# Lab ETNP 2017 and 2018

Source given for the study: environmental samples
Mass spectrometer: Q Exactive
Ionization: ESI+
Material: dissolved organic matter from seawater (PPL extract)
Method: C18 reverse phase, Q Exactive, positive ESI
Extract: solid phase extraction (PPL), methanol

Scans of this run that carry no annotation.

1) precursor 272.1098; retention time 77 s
# ++++ (> 50 %)
272.1119
# ++ (5–20 %)
100.0755 / 212.0907 / 213.1234 / 231.0840 / 240.0838 / 254.1016 / 254.1388
# + (≤ 5 %)
180.1020 / 226.1199

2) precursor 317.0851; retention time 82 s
# ++++ (> 50 %)
317.0840
# + (≤ 5 %)
83.0496 / 111.0441 / 126.0548 / 152.0706 / 187.0585 / 221.2104 / 236.0615 / 243.1353 / 271.1327

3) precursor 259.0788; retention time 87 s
# ++++ (> 50 %)
259.0785
# + (≤ 5 %)
83.0494 / 95.0492 / 111.0442 / 113.0599 / 125.0597 / 126.0549 / 139.0393 / 153.0547 / 241.1216

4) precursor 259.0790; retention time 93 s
# ++++ (> 50 %)
259.0788
# + (≤ 5 %)
95.0490 / 111.0440 / 126.0550 / 128.0710 / 138.0547 / 139.0394 / 153.0547 / 185.0975 / 241.1192

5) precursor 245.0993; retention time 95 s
# ++++ (> 50 %)
245.0998
# + (≤ 5 %)
83.0494 / 85.0287 / 95.0492 / 110.0600 / 111.0442 / 125.0599 / 138.0552 / 139.0388 / 197.0392

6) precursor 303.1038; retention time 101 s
# ++++ (> 50 %)
303.1049
# + (≤ 5 %)
85.0284 / 95.0491 / 99.0444 / 109.0648 / 167.0816 / 243.1356 / 259.2021 / 285.1214 / 285.1531

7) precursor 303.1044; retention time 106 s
# ++++ (> 50 %)
303.1046
# + (≤ 5 %)
95.0491 / 110.0603 / 119.0857 / 152.0709 / 167.0816 / 185.0790 / 194.0806 / 243.0820 / 285.1487

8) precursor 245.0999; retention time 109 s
# ++++ (> 50 %)
245.0993
# ++ (5–20 %)
83.0492 / 111.0440 / 140.1071
# + (≤ 5 %)
97.0286 / 139.0392 / 146.0815 / 149.0598 / 163.0749 / 197.0395

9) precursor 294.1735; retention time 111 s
# ++++ (> 50 %)
294.1703
# + (≤ 5 %)
85.0284 / 126.0546 / 129.0544 / 230.1544 / 234.1493 / 244.1174 / 262.1296 / 276.0840 / 276.1241

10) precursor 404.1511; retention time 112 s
# ++++ (> 50 %)
404.1454
# ++ (5–20 %)
126.0552 / 305.1015 / 323.0757 / 341.0859 / 351.0701 / 351.1078 / 360.1521 / 369.0790 / 386.1345

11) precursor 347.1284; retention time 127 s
# ++++ (> 50 %)
347.1294
# ++ (5–20 %)
139.0753
# + (≤ 5 %)
83.0493 / 95.0492 / 154.9350 / 187.0583 / 201.0733 / 283.0602 / 329.1114 / 329.1456

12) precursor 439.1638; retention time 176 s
# ++++ (> 50 %)
439.1640
# +++ (20–50 %)
269.1179 / 357.1359 / 361.1342 / 375.1022 / 375.1499 / 403.1444 / 407.1458 / 421.1137 / 421.1598

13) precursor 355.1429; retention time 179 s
# ++++ (> 50 %)
122.0601 / 231.1015 / 273.1130 / 291.1249 / 319.1193 / 323.1232 / 337.1348 / 355.1380
# +++ (20–50 %)
203.1060 / 217.0855

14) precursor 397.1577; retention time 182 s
# ++++ (> 50 %)
273.1131 / 301.1093 / 315.1234 / 333.1357 / 347.1204 / 361.1293 / 365.1329 / 379.1470
# +++ (20–50 %)
213.0909 / 343.1188

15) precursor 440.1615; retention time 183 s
# ++++ (> 50 %)
359.1093 / 362.1241 / 377.1220 / 405.1129 / 405.1659 / 422.1464 / 422.1925 / 423.1315 / 423.1821
# +++ (20–50 %)
408.1938

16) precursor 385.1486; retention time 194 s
# ++++ (> 50 %)
201.0913 / 215.1074 / 243.1016 / 261.1112 / 275.1281 / 289.1077 / 303.1225 / 321.1340 / 349.1296 / 367.1371

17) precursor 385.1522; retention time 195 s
# ++++ (> 50 %)
109.0650 / 173.0964 / 201.0912 / 243.1016 / 261.1117 / 271.0968 / 289.1075 / 321.1342 / 349.1284 / 367.1411

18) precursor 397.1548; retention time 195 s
# ++++ (> 50 %)
397.1499
# +++ (20–50 %)
227.1066 / 273.1126 / 301.1077 / 315.1231 / 333.1364 / 351.1467 / 361.1293 / 365.1319 / 379.1403

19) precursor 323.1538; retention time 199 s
# ++++ (> 50 %)
323.1581
# +++ (20–50 %)
203.1056 / 217.1209 / 259.1334 / 291.1337 / 305.1046 / 305.1442
# ++ (5–20 %)
173.0959 / 189.0904 / 263.1383

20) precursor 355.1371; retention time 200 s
# ++++ (> 50 %)
231.1010 / 291.1235 / 319.1189 / 337.1306 / 355.1359
# +++ (20–50 %)
189.0908 / 203.1061 / 245.1166 / 259.0958 / 277.1087

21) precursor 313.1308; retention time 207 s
# ++++ (> 50 %)
161.0961 / 175.0755 / 189.0911 / 203.1064 / 207.1012 / 217.0863 / 231.1015 / 235.0960 / 249.1111 / 295.1183

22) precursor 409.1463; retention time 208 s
# ++++ (> 50 %)
409.1495
# +++ (20–50 %)
285.1119 / 299.1284 / 331.1192 / 345.1343 / 363.1460 / 373.1243 / 377.1292 / 391.1355 / 391.1814

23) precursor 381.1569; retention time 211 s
# ++++ (> 50 %)
363.1464 / 381.1554
# +++ (20–50 %)
215.1065 / 229.1224 / 257.1169 / 285.1126 / 299.1284 / 317.1392 / 345.1335 / 349.1388

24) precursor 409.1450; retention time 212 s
# ++++ (> 50 %)
409.1491
# +++ (20–50 %)
243.1014 / 257.1160 / 285.1127 / 299.1285 / 331.1196 / 345.1341 / 377.1260 / 391.1358 / 391.1800

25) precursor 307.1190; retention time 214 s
# ++++ (> 50 %)
307.1198
# +++ (20–50 %)
159.1167 / 173.0963 / 187.1115 / 201.0906 / 215.1066 / 243.1380 / 261.1132 / 275.1387 / 289.1473

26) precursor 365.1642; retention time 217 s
# ++++ (> 50 %)
301.1443 / 347.1513 / 365.1622
# +++ (20–50 %)
199.1119 / 227.1069 / 241.1225 / 259.1315 / 319.1553 / 329.1390 / 333.1432

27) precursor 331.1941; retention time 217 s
# ++++ (> 50 %)
331.1951
# ++ (5–20 %)
81.0700 / 93.0699 / 95.0855 / 107.0855 / 121.0647 / 123.1167 / 135.0803 / 173.1325 / 235.0963

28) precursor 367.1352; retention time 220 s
# ++++ (> 50 %)
367.1369
# +++ (20–50 %)
154.0863 / 303.1240 / 349.1289
# ++ (5–20 %)
215.1064 / 229.1220 / 243.1015 / 257.1167 / 261.1111 / 289.1078

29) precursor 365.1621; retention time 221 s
# ++++ (> 50 %)
347.1509 / 365.1618
# +++ (20–50 %)
152.0706 / 227.1065 / 241.1217 / 287.1288 / 301.1441 / 319.1554 / 329.1385 / 333.1434

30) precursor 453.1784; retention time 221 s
# ++++ (> 50 %)
453.1766
# +++ (20–50 %)
357.1339 / 375.1451 / 417.1534 / 421.1559 / 435.1655
# ++ (5–20 %)
95.0491 / 109.0646 / 371.1502 / 403.1395

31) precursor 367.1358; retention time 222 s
# ++++ (> 50 %)
367.1367
# +++ (20–50 %)
107.0855 / 154.0863 / 289.1078 / 303.1235 / 303.1593 / 349.1292
# ++ (5–20 %)
215.1064 / 243.1013 / 331.1542

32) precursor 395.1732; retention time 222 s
# ++++ (> 50 %)
377.1613 / 395.1716
# +++ (20–50 %)
257.1169 / 271.1332 / 299.1279 / 313.1439 / 317.1396 / 331.1549 / 359.1496 / 363.1542

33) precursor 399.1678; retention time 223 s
# ++++ (> 50 %)
236.1282 / 280.1181 / 296.1492 / 303.1230 / 322.1292 / 340.1389 / 363.1424
# +++ (20–50 %)
215.1064 / 257.1174 / 381.1550

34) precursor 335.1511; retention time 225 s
# ++++ (> 50 %)
81.0700 / 93.0699 / 95.0855 / 107.0855 / 123.1168 / 143.0162 / 163.0752 / 173.1325 / 299.1667 / 317.1400

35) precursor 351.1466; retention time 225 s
# ++++ (> 50 %)
351.1440
# +++ (20–50 %)
185.0961 / 199.1116 / 227.1066 / 245.1168 / 259.1324 / 273.1131 / 287.1288 / 305.1389 / 333.1349

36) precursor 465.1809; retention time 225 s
# ++++ (> 50 %)
465.1761
# +++ (20–50 %)
95.0492 / 447.1604
# ++ (5–20 %)
105.0699 / 119.0854 / 157.1014 / 241.1218 / 337.1443 / 341.1395 / 433.1538

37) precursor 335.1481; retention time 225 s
# ++++ (> 50 %)
335.1458
# ++ (5–20 %)
81.0700 / 95.0855 / 107.0855 / 163.0753 / 173.1324 / 229.1217 / 271.1331 / 299.1668 / 317.1404

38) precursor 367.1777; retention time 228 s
# ++++ (> 50 %)
81.0700 / 93.0699 / 173.1326 / 215.1068 / 243.1021 / 289.1074 / 303.1232 / 331.1937 / 349.1285 / 349.1655

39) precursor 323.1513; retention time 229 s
# ++++ (> 50 %)
305.1397 / 323.1502
# +++ (20–50 %)
145.1013 / 189.0908 / 203.1064 / 217.1220 / 231.1012 / 245.1170 / 259.1329 / 277.1441

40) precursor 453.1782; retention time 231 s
# ++++ (> 50 %)
453.1742
# +++ (20–50 %)
95.0491 / 109.0648 / 123.0803 / 241.1230 / 311.1283 / 329.1401 / 357.1336 / 389.1609 / 435.1682

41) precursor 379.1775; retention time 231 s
# ++++ (> 50 %)
207.1572 / 315.1590 / 361.1661 / 379.1772
# +++ (20–50 %)
287.1288 / 301.1076 / 301.1443 / 315.1232 / 343.1546 / 361.1279

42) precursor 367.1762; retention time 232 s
# ++++ (> 50 %)
367.1714
# ++ (5–20 %)
81.0700 / 93.0699 / 107.0854 / 123.1168 / 173.1324 / 215.1069 / 331.1936 / 349.1273 / 349.1650

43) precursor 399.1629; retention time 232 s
# ++++ (> 50 %)
215.1068 / 261.1122 / 275.1279 / 303.1226 / 399.1603
# +++ (20–50 %)
173.0959 / 189.0914 / 243.1018 / 285.1120 / 321.1332

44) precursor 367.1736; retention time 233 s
# ++++ (> 50 %)
367.1715
# ++ (5–20 %)
81.0700 / 107.0855 / 173.1325 / 243.1012 / 289.1074 / 303.1597 / 331.1543 / 331.1936 / 349.1655

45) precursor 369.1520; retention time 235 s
# ++++ (> 50 %)
245.1173 / 273.1125 / 291.1230 / 305.1388 / 351.1444 / 369.1558
# +++ (20–50 %)
231.1014 / 287.1281 / 319.1179 / 333.1329

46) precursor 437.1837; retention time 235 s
# ++++ (> 50 %)
437.1892
# +++ (20–50 %)
95.0493 / 109.0649 / 119.0854 / 299.1282 / 341.1390 / 355.1552 / 359.1499 / 401.1585 / 419.1718

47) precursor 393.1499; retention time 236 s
# ++++ (> 50 %)
393.1533
# +++ (20–50 %)
269.1177 / 287.1281 / 315.1239 / 329.1395 / 347.1493 / 375.1440
# ++ (5–20 %)
227.1070 / 241.1225 / 301.1441

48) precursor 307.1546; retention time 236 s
# ++++ (> 50 %)
275.1018 / 307.1564
# +++ (20–50 %)
173.0962 / 187.1116 / 201.1275 / 215.1070 / 229.1220 / 243.1383 / 261.1491 / 289.1446

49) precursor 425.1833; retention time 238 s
# ++++ (> 50 %)
425.1812
# +++ (20–50 %)
215.1069 / 227.1074 / 241.1227 / 269.1176 / 311.1275 / 329.1387 / 347.1500 / 361.1669 / 407.1712

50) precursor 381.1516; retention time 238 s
# ++++ (> 50 %)
381.1531
# +++ (20–50 %)
215.1068 / 243.1018 / 257.1171 / 271.1333 / 285.1124 / 303.1236 / 317.1389 / 335.1495 / 363.1441

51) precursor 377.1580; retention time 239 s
# ++++ (> 50 %)
377.1628
# +++ (20–50 %)
299.1287 / 313.1441 / 331.1547 / 359.1499
# ++ (5–20 %)
219.1149 / 257.1170 / 271.1333 / 341.1388 / 345.1411

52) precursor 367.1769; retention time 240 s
# ++++ (> 50 %)
367.1724
# +++ (20–50 %)
215.1067 / 243.1380 / 271.1331 / 289.1071 / 289.1435 / 303.1591 / 331.1544 / 349.1282 / 349.1654

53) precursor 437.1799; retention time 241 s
# ++++ (> 50 %)
95.0492 / 109.0649 / 267.1383 / 313.1436 / 327.1591 / 341.1390 / 359.1496 / 373.1682 / 401.1557 / 419.1704

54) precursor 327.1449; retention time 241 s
# ++++ (> 50 %)
161.0961 / 189.0910 / 203.1066 / 217.0865 / 217.1222 / 231.1014 / 235.0966 / 249.1119 / 267.1217 / 309.1337

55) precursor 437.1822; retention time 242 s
# ++++ (> 50 %)
437.1862
# ++ (5–20 %)
95.0491 / 253.1230 / 295.1324 / 299.1281 / 313.1440 / 341.1388 / 359.1503 / 391.1756 / 419.1697

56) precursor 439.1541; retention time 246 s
# ++++ (> 50 %)
439.1604
# +++ (20–50 %)
109.0648 / 255.1024 / 315.1279 / 343.1560 / 403.1785
# ++ (5–20 %)
241.1222 / 315.1614 / 325.1449 / 329.1405

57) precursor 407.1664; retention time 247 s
# ++++ (> 50 %)
407.1695
# +++ (20–50 %)
283.1331 / 329.1389 / 343.1540 / 389.1579
# ++ (5–20 %)
227.1066 / 241.1227 / 301.1438 / 311.1279 / 375.1486

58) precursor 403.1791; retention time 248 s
# ++++ (> 50 %)
403.1769
# +++ (20–50 %)
95.0491 / 119.0855 / 385.1624
# ++ (5–20 %)
83.0492 / 95.0856 / 105.0698 / 109.0649 / 157.1014 / 339.1583

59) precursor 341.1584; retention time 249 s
# ++++ (> 50 %)
161.0961 / 189.0912 / 203.1066 / 217.1223 / 231.1020 / 245.1176 / 263.1281 / 277.1437 / 291.1227 / 323.1493

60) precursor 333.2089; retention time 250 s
# ++++ (> 50 %)
333.2104
# ++ (5–20 %)
81.0701 / 95.0855 / 105.0699 / 109.1013 / 119.0856 / 189.1639 / 273.1206 / 301.1169 / 315.1596

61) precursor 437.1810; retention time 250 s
# ++++ (> 50 %)
437.1848
# ++ (5–20 %)
119.0856 / 161.0960 / 281.1176 / 299.1282 / 313.1439 / 341.1384 / 359.1495 / 373.1661 / 419.1667

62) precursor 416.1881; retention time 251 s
# ++++ (> 50 %)
261.1138 / 271.0982 / 275.1296 / 303.1244 / 321.1357 / 335.1510 / 349.1302 / 353.1617 / 367.1410 / 381.1566

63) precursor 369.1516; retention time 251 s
# ++++ (> 50 %)
231.1017 / 369.1522
# +++ (20–50 %)
189.0910 / 203.1064 / 217.1221 / 245.1175 / 273.1121 / 291.1226 / 305.1389 / 351.1435

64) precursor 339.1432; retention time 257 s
# ++++ (> 50 %)
339.1383
# +++ (20–50 %)
173.0961 / 201.0909 / 215.1069 / 219.1013 / 233.1171 / 243.1013 / 261.1130 / 321.1335 / 321.1711

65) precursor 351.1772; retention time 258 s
# ++++ (> 50 %)
157.1012 / 245.1169 / 273.1125 / 273.1487 / 287.1641 / 305.1384 / 315.1592 / 333.1700 / 351.1803
# +++ (20–50 %)
199.1118

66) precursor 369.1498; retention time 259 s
# ++++ (> 50 %)
351.1790 / 369.1514
# +++ (20–50 %)
173.0961 / 203.1066 / 231.1022 / 245.1173 / 273.1112 / 273.1474 / 291.1218 / 301.1423

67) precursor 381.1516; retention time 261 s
# ++++ (> 50 %)
381.1520
# +++ (20–50 %)
173.0959 / 215.1072 / 229.1221 / 243.1380 / 257.1175 / 285.1123 / 285.1486 / 303.1229 / 363.1810

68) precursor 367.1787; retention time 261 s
# ++++ (> 50 %)
201.0911 / 229.1224 / 243.1382 / 271.1331 / 289.1436 / 303.1592 / 317.1387 / 331.1540 / 349.1649 / 367.1749

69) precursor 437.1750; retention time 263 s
# ++++ (> 50 %)
95.0491 / 109.0650 / 119.0855 / 157.1014 / 173.0961 / 299.1281 / 313.1437 / 359.1496 / 373.1645 / 419.1667

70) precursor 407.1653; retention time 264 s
# ++++ (> 50 %)
407.1680
# +++ (20–50 %)
329.1380 / 375.1430 / 389.1548 / 389.2794
# ++ (5–20 %)
241.1223 / 269.1174 / 283.1333 / 301.1434 / 343.1537

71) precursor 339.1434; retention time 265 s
# ++++ (> 50 %)
339.1417
# +++ (20–50 %)
173.0960 / 201.0911 / 215.1071 / 219.1014 / 233.1171 / 243.1382 / 261.1125 / 303.2153 / 321.1701

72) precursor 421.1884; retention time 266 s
# ++++ (> 50 %)
421.1857
# +++ (20–50 %)
107.0854 / 173.0961 / 297.1488 / 343.1547 / 357.1697 / 403.1728
# ++ (5–20 %)
145.1009 / 157.1010 / 315.1594

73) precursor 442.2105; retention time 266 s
# ++++ (> 50 %)
287.1275 / 329.1378 / 347.1490 / 361.1649 / 375.1437 / 393.1540 / 407.1678
# +++ (20–50 %)
379.1765 / 389.1557 / 425.1851

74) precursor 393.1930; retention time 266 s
# ++++ (> 50 %)
393.1971
# +++ (20–50 %)
91.0543 / 93.0698 / 119.0855 / 131.0855 / 297.1487 / 315.1225 / 315.1592 / 329.1748 / 375.1810

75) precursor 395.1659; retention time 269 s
# ++++ (> 50 %)
395.1689
# +++ (20–50 %)
215.1068 / 229.1221 / 257.1170 / 271.1334 / 289.1435 / 299.1280 / 317.1385 / 331.1543 / 363.1443

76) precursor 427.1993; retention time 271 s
# ++++ (> 50 %)
95.0492 / 107.0854 / 109.0647 / 123.0804 / 137.0596 / 145.1012 / 177.0043 / 229.1220 / 271.1329 / 331.1544

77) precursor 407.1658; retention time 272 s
# ++++ (> 50 %)
407.1682
# ++ (5–20 %)
119.0856 / 269.1173 / 283.1330 / 311.1279 / 329.1389 / 347.1494 / 361.1645 / 375.1416 / 389.1581

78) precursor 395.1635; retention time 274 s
# ++++ (> 50 %)
395.1682
# +++ (20–50 %)
109.0648 / 215.1067 / 229.1223 / 257.1173 / 271.1333 / 299.1279 / 317.1386 / 363.1428 / 377.1556

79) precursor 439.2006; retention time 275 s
# ++++ (> 50 %)
95.0491 / 105.0697 / 107.0854 / 119.0854 / 145.1013 / 157.1013 / 173.0959 / 283.1330 / 343.1537 / 361.1658

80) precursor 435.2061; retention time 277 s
# ++++ (> 50 %)
435.2058
# +++ (20–50 %)
93.0698 / 119.0854 / 123.0804 / 135.0800 / 161.0961 / 311.1638 / 339.1592 / 357.1702 / 417.1895

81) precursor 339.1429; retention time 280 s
# ++++ (> 50 %)
339.1416
# +++ (20–50 %)
159.0804 / 173.0959 / 201.0909 / 201.1272 / 261.1122 / 261.1486 / 275.1641 / 303.1589 / 321.1700

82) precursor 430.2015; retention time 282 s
# ++++ (> 50 %)
229.1227 / 257.1172 / 285.1123 / 303.1230 / 317.1387 / 335.1486 / 353.1595 / 363.1436 / 381.1535 / 395.1667

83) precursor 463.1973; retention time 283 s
# ++++ (> 50 %)
463.2014
# +++ (20–50 %)
105.0698 / 119.0855
# ++ (5–20 %)
81.0700 / 93.0697 / 95.0492 / 95.0856 / 107.0853 / 109.0648 / 177.0908

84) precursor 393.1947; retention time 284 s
# ++++ (> 50 %)
375.1804 / 393.1907
# +++ (20–50 %)
109.0648 / 241.1224 / 255.1383 / 269.1535 / 297.1486 / 315.1590 / 329.1748 / 343.1539

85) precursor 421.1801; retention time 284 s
# ++++ (> 50 %)
421.1844
# +++ (20–50 %)
403.1719
# ++ (5–20 %)
107.0855 / 109.0649 / 119.0857 / 171.1167 / 283.1324 / 297.1488 / 343.1534 / 389.1592

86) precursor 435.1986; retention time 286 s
# ++++ (> 50 %)
95.0492 / 105.0697 / 107.0854 / 109.0646 / 119.0855 / 133.1013 / 171.1171 / 311.1638 / 339.1590 / 417.1902

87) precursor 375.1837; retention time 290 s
# ++++ (> 50 %)
375.1793
# +++ (20–50 %)
357.1702
# ++ (5–20 %)
119.0855 / 157.1011 / 255.1388 / 269.1535 / 297.1483 / 311.1642 / 315.1591 / 329.1746

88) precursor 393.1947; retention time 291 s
# ++++ (> 50 %)
393.1909
# +++ (20–50 %)
255.1380 / 269.1543 / 283.1339 / 297.1494 / 315.1598 / 329.1758 / 343.1551 / 357.1706 / 375.1808

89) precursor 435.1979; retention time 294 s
# ++++ (> 50 %)
435.2016
# +++ (20–50 %)
339.1591
# ++ (5–20 %)
93.0699 / 109.0651 / 119.0853 / 123.0805 / 133.1015 / 145.1012 / 297.1488 / 417.1857

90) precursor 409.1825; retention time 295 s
# ++++ (> 50 %)
409.1839
# +++ (20–50 %)
107.0854 / 271.1328 / 331.1541
# ++ (5–20 %)
119.0855 / 145.1011 / 171.1166 / 285.1488 / 377.1558 / 391.1687

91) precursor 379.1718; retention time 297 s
# ++++ (> 50 %)
379.1738
# +++ (20–50 %)
241.1226 / 255.1382 / 273.1484 / 283.1331 / 301.1437 / 347.1498 / 361.1645
# ++ (5–20 %)
157.1008 / 259.1324

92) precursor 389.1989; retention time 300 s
# ++++ (> 50 %)
389.1955
# +++ (20–50 %)
371.1855
# ++ (5–20 %)
107.0856 / 119.0855 / 133.1012 / 157.1011 / 159.1170 / 311.1637 / 325.1804 / 343.1913

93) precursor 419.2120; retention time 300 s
# ++++ (> 50 %)
419.2078
# +++ (20–50 %)
95.0854 / 107.0856 / 109.0648 / 119.0854 / 121.1011 / 145.1013 / 225.1675 / 295.1695 / 401.1956

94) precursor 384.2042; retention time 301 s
# ++++ (> 50 %)
271.1329 / 289.1437 / 317.1386 / 321.1694 / 331.1908 / 335.1488 / 349.1644 / 349.2016 / 367.1753
# +++ (20–50 %)
307.1537

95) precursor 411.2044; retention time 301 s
# ++++ (> 50 %)
107.0855 / 119.0854 / 145.1011 / 157.1011 / 159.1170 / 241.1229 / 255.1386 / 315.1597 / 361.1644 / 411.2074

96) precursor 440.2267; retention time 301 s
# ++++ (> 50 %)
440.2243
# ++ (5–20 %)
107.0858 / 137.0961 / 238.1804 / 327.1588 / 345.1697 / 373.1648 / 391.1754 / 405.1930 / 423.2030

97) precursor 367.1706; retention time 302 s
# ++++ (> 50 %)
229.1224 / 367.1728
# +++ (20–50 %)
107.0854 / 119.0854 / 173.0959 / 243.1376 / 271.1328 / 289.1436 / 317.1381 / 335.1487

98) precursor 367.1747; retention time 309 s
# ++++ (> 50 %)
367.1729
# +++ (20–50 %)
107.0856 / 119.0857 / 187.1116 / 229.1230 / 243.1384 / 257.1172 / 271.1693 / 289.1439 / 331.1909

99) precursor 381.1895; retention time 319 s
# ++++ (> 50 %)
381.1859
# +++ (20–50 %)
93.0700 / 105.0699 / 107.0856 / 121.1013 / 133.1011 / 303.1594
# ++ (5–20 %)
171.1169 / 243.1383 / 285.1488

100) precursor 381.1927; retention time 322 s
# ++++ (> 50 %)
381.1873
# +++ (20–50 %)
93.0700 / 95.0855 / 105.0699 / 107.0855 / 119.0855 / 133.1012 / 145.1011 / 159.1169 / 243.1384

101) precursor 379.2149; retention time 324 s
# ++++ (> 50 %)
107.0857 / 157.1009 / 241.1223 / 283.1692 / 301.1798 / 329.1746 / 361.2021 / 379.2112
# +++ (20–50 %)
171.1167 / 319.1540

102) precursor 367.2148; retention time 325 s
# ++++ (> 50 %)
107.0856 / 109.0649 / 119.0856 / 133.1013 / 145.1013 / 217.1222 / 229.1227 / 271.1694 / 289.1800 / 317.1747

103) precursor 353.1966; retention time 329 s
# ++++ (> 50 %)
95.0492 / 95.0857 / 107.0856 / 119.0855 / 133.1011 / 201.1275 / 243.1381 / 257.1538 / 275.1644 / 303.1591

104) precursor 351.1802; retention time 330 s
# ++++ (> 50 %)
351.1781
# +++ (20–50 %)
107.0856 / 119.0857 / 121.1012 / 133.1012 / 145.1012 / 159.1171 / 273.1489 / 301.1800 / 333.2067

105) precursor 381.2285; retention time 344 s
# ++++ (> 50 %)
381.2233
# +++ (20–50 %)
109.1012
# ++ (5–20 %)
81.0700 / 95.0854 / 107.0856 / 119.0855 / 121.1013 / 123.0805 / 133.1012 / 271.1689

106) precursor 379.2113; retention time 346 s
# ++++ (> 50 %)
215.1432 / 269.1535 / 379.2082
# +++ (20–50 %)
81.0701 / 95.0856 / 107.0856 / 109.1013 / 145.1012 / 159.1167 / 301.1799

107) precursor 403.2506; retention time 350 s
# ++++ (> 50 %)
95.0856 / 403.2487
# +++ (20–50 %)
81.0702 / 105.0701 / 107.0857 / 119.0858 / 121.1012 / 133.1010 / 145.1011 / 385.1963

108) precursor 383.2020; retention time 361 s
# ++++ (> 50 %)
383.2050
# +++ (20–50 %)
95.0856 / 109.1013
# ++ (5–20 %)
81.0700 / 93.0700 / 107.0856 / 119.0854 / 121.1012 / 133.1013 / 147.1171

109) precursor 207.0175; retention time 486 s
# ++++ (> 50 %)
115.9641
# +++ (20–50 %)
133.9746
# ++ (5–20 %)
116.9719 / 156.9906 / 165.9909 / 184.0015
# + (≤ 5 %)
138.9799 / 207.0176

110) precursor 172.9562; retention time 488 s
# ++++ (> 50 %)
122.0191 / 149.9403 / 150.0141
# +++ (20–50 %)
90.9032 / 131.9297
# ++ (5–20 %)
99.0032 / 132.0034 / 167.9509 / 172.9562
# + (≤ 5 %)
145.0352
